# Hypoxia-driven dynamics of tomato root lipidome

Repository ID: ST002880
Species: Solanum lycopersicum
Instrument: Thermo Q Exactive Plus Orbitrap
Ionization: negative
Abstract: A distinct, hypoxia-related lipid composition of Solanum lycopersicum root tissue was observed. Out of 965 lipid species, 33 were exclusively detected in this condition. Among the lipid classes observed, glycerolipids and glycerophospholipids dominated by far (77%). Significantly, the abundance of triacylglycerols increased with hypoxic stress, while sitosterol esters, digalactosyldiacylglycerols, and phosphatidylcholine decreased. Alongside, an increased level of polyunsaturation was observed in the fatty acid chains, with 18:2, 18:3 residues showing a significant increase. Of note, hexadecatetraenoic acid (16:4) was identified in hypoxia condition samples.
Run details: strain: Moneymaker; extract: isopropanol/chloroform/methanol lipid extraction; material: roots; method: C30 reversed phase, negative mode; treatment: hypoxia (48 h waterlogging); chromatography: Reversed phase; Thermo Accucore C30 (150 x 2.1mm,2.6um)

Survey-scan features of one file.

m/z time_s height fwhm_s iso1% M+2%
118.9255 1530 1.1e5 21 - -
288.8649 1530 9.4e4 18 - -
287.8660 1530 9.3e4 13 - -
317.0057 1530 8.8e4 15 - -
259.9006 1530 8.1e4 16 - -
239.0595 1530 7.9e4 5 - -
160.9782 1530 7.6e4 41 - -
332.8549 1530 6.8e4 15 - -
292.8678 1530 6.7e4 13 - -
313.0787 1530 6.4e4 4 - -
319.8726 1530 6.3e4 10 - -
112.9802 1530 2.3e5 15 - -
213.9101 1530 2.1e5 16 13 -
118.9228 1530 1.9e5 18 - -
142.9278 1530 1.9e5 9 - -
334.8547 1530 1.3e5 15 - -
210.9158 1530 1.1e5 17 - -
330.8569 1530 9.2e4 15 - -
130.9277 1530 9.2e4 25 - -
214.9087 1530 6.6e4 16 - -
258.9007 1531 3.5e5 16 - -
336.8556 1531 1.7e5 16 15 39
333.8559 1531 1.2e5 15 - -
335.8560 1531 8.6e4 16 - -
212.8490 1533 2.0e5 20 - -
210.8483 1533 1.4e5 33 - -
206.8501 1533 1.2e5 20 - -
211.8501 1533 7.6e4 20 - -
135.8935 1533 6.8e4 21 - -
136.8904 1534 1.8e5 35 - -
214.8458 1534 6.9e4 33 - -
882.6958 1537 8.8e4 6 73 26
112.9803 1538 1.9e5 9 - -
113.0233 1539 1.9e5 5 - -
209.8492 1543 1.3e5 12 - -
887.6982 1544 2.1e5 6 54 17
146.9224 1544 1.3e5 23 - -
214.8509 1544 9.3e4 11 - -
208.8482 1545 1.0e5 33 - -
336.8556 1546 1.8e5 10 19 37
258.9007 1548 2.8e5 10 - -
113.0230 1548 2.4e5 9 - -
330.8570 1548 9.3e4 9 - -
112.9803 1549 2.1e5 23 - -
213.9101 1549 1.7e5 55 - -
200.8581 1549 1.2e5 8 - -
334.8547 1549 1.1e5 9 - -
333.8559 1549 1.1e5 9 - -
335.8561 1549 7.4e4 9 - -
317.0058 1549 6.7e4 9 - -
259.9006 1549 6.5e4 9 - -
239.0595 1549 8.5e4 6 - -
313.0786 1550 7.3e4 6 - -
218.8774 1552 3.1e5 13 - -
190.8586 1552 8.6e4 11 - -
219.8781 1553 4.5e5 13 - -
216.8791 1553 4.1e5 14 - -
224.8798 1553 2.7e5 13 - -
261.9141 1553 2.3e5 16 5 -
190.8875 1553 2.2e5 12 - -
146.9223 1553 1.7e5 15 - -
188.8870 1553 1.5e5 12 - -
163.8393 1553 1.5e5 9 - -
187.8880 1553 1.4e5 17 - -
165.8363 1553 1.3e5 9 - -
184.8890 1553 1.2e5 14 20 -
170.8323 1553 1.0e5 12 - -
341.8573 1553 1.0e5 9 - -
183.8971 1553 9.9e4 11 - -
342.8548 1553 9.6e4 11 - -
921.7193 1553 9.4e4 4 - -
173.8682 1553 9.4e4 7 - -
241.8563 1553 9.2e4 13 - -
192.8896 1553 8.5e4 16 - -
251.8852 1553 8.5e4 11 - -
129.9745 1553 8.0e4 10 - -
127.0363 1553 6.8e4 7 - -
157.0108 1553 6.6e4 7 - -
161.8930 1553 6.5e4 12 - -
224.9989 1553 6.4e4 7 - -
243.8534 1553 6.0e4 11 - -
162.8924 1555 1.7e5 13 - -
264.9344 1555 1.4e5 9 - -
293.0491 1555 1.3e5 11 9 -
235.0847 1555 1.0e5 190 14 -
144.0266 1555 9.9e4 10 - -
329.9015 1555 8.2e4 11 - -
195.0243 1556 1.3e5 10 - -
294.9502 1557 4.0e5 15 12 -
319.8727 1557 7.5e4 15 - -
280.8983 1558 3.1e5 9 12 -
154.9726 1558 1.9e5 11 - -
168.8352 1558 6.7e4 11 - -
146.9648 1559 1.4e5 14 - -
287.8661 1559 1.1e5 55 - -
226.9628 1559 6.0e4 17 - -
913.7139 1560 3.4e5 5 62 23
927.7299 1560 6.6e4 6 70 -
243.9528 1561 7.1e4 11 - -
901.7140 1562 1.3e5 6 64 -
112.9805 1564 2.2e5 27 - -
112.9808 1564 1.7e5 6 - -
112.9453 1565 2.0e5 20 - -
330.8569 1565 8.5e4 29 12 -
214.8459 1566 9.1e4 23 - -
210.8483 1566 1.8e5 25 - -
239.0595 1566 7.9e4 6 - -
211.8501 1566 7.8e4 28 - -
206.8502 1567 1.8e5 25 - -
209.8492 1567 1.8e5 27 - -
208.8481 1567 1.4e5 26 - -
214.8510 1567 1.1e5 25 - -
299.9191 1567 8.4e4 56 - -
135.8935 1567 7.6e4 29 - -
212.8491 1568 2.5e5 27 - -
927.7300 1571 3.0e5 9 - -
113.0226 1572 1.9e5 11 - -
113.0233 1574 2.0e5 3 - -
928.7331 1574 1.9e5 9 42 10
112.9464 1574 1.3e5 11 - -
146.9224 1574 1.1e5 15 - -
901.7138 1574 7.5e4 5 74 25
695.6347 1575 8.9e4 8 43 15
113.0226 1577 2.4e5 7 - -
134.8934 1578 4.9e5 8 - -
112.9462 1579 1.7e5 3 - -
915.7296 1579 4.0e5 5 63 18
112.9807 1580 2.0e5 4 - -
150.8884 1581 7.1e4 12 - -
239.0594 1581 6.8e4 6 - -
313.0786 1581 6.0e4 4 - -
112.9799 1583 2.6e5 6 - -
112.9460 1583 2.1e5 8 - -
136.8904 1583 1.8e5 30 - -
210.9158 1583 1.1e5 54 - -
338.8576 1583 8.0e4 26 - -
259.9006 1583 6.9e4 12 - -
336.8556 1584 1.4e5 28 - -
333.8559 1584 1.0e5 30 - -
335.8560 1584 7.6e4 27 - -
294.9502 1585 3.3e5 15 - -
112.9803 1585 1.8e5 18 - -
290.8656 1585 1.7e5 55 - -
288.8649 1585 1.2e5 54 - -
284.8670 1585 1.1e5 54 - -
289.8663 1585 7.8e4 53 - -
286.8653 1585 7.4e4 52 - -
292.8678 1585 7.1e4 55 - -
317.0057 1585 6.7e4 9 - -
280.8982 1586 2.6e5 14 10 -
113.0234 1586 1.9e5 9 - -
146.9647 1586 1.3e5 14 - -
272.0194 1586 6.8e4 14 - -
927.7296 1588 3.1e5 6 60 22
196.8782 1588 9.1e4 14 - -
154.9726 1589 2.4e5 12 - -
160.8916 1589 1.3e5 13 - -
915.7297 1589 8.9e4 6 - -
147.9200 1589 8.8e4 13 - -
164.8944 1589 8.5e4 13 - -
195.0243 1591 1.5e5 11 - -
799.6975 1591 1.5e5 7 54 20
157.0496 1591 7.6e4 395 - -
220.8770 1593 4.9e5 14 - -
174.9552 1593 2.9e5 245 - -
221.8783 1593 2.7e5 13 - -
218.8774 1593 2.5e5 14 - -
190.8875 1593 2.3e5 13 - -
165.8363 1593 2.1e5 10 - -
163.8393 1593 2.0e5 10 - -
264.9343 1593 1.8e5 10 - -
187.8879 1593 1.6e5 14 - -
188.8870 1593 1.5e5 12 - -
170.8323 1593 1.4e5 11 - -
293.0491 1593 1.3e5 11 - -
159.8928 1593 1.3e5 13 - -
146.9224 1593 1.3e5 30 - -
131.0337 1593 1.2e5 131 - -
241.8562 1593 1.2e5 11 - -
156.8937 1593 1.1e5 13 - -
190.8585 1593 1.1e5 12 - -
168.8352 1593 1.1e5 11 - -
129.9745 1593 1.1e5 11 - -
224.9989 1593 1.0e5 10 - -
189.8882 1593 9.9e4 12 - -
144.0266 1593 9.6e4 11 - -
183.8970 1593 9.3e4 11 - -
173.8682 1593 9.2e4 8 - -
243.8534 1593 9.2e4 10 - -
127.0363 1593 9.1e4 7 - -
186.8872 1593 8.3e4 13 - -
329.9015 1593 7.8e4 16 - -
319.8726 1593 7.5e4 19 - -
172.8291 1593 7.5e4 11 - -
251.8852 1593 7.0e4 11 - -
192.8557 1593 6.8e4 11 - -
161.8930 1593 6.2e4 14 - -
397.8888 1593 6.1e4 13 - -
193.8787 1593 6.0e4 11 - -
239.0595 1594 1.7e5 6 - -
